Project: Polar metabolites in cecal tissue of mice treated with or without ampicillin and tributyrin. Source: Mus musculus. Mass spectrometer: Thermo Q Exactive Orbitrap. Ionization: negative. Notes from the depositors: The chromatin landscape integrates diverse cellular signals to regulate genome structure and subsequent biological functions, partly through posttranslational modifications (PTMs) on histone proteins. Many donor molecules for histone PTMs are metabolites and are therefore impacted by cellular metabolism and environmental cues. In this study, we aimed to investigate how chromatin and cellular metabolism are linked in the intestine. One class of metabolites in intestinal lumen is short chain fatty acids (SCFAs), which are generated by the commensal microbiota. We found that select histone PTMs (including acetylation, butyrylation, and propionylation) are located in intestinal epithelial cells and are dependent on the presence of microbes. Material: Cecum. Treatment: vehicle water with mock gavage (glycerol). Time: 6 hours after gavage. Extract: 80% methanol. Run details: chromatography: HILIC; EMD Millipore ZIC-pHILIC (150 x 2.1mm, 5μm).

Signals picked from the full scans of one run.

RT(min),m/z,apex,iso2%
2.84,461.249,2.0e5,-
2.84,485.327,1.9e5,-
2.84,628.326,1.9e5,-
2.84,624.425,1.9e5,-
2.84,596.395,1.8e5,-
2.84,697.357,1.8e5,-
2.84,579.391,1.7e5,-
2.84,616.363,1.5e5,-
2.84,838.524,1.4e5,-
2.84,814.523,1.4e5,-
2.84,496.281,1.4e5,-
2.84,678.399,1.3e5,-
2.84,487.343,1.1e5,-
2.84,614.346,1.1e5,-
2.84,444.333,1.1e5,-
2.84,622.410,1.0e5,-
2.84,652.456,9.6e4,-
2.84,546.393,9.3e4,-
2.84,645.329,8.3e4,-
2.84,518.362,7.2e4,-
2.84,690.435,7.0e4,-
2.84,610.445,6.8e4,-
2.84,490.329,5.5e4,-
2.84,624.352,4.5e4,-
2.87,127.113,2.8e5,-
2.87,241.072,2.7e5,-
2.87,297.134,2.6e5,-
2.87,409.236,2.4e5,-
2.87,222.081,2.4e5,-
2.87,173.118,2.3e5,-
2.87,325.202,2.3e5,-
2.87,228.160,2.3e5,-
2.87,131.071,2.2e5,-
2.87,168.030,2.0e5,-
2.87,343.140,2.0e5,-
2.87,185.082,1.9e5,-
2.87,101.061,1.8e5,-
2.87,343.213,1.8e5,-
2.87,255.088,1.8e5,-
2.87,214.145,1.7e5,-
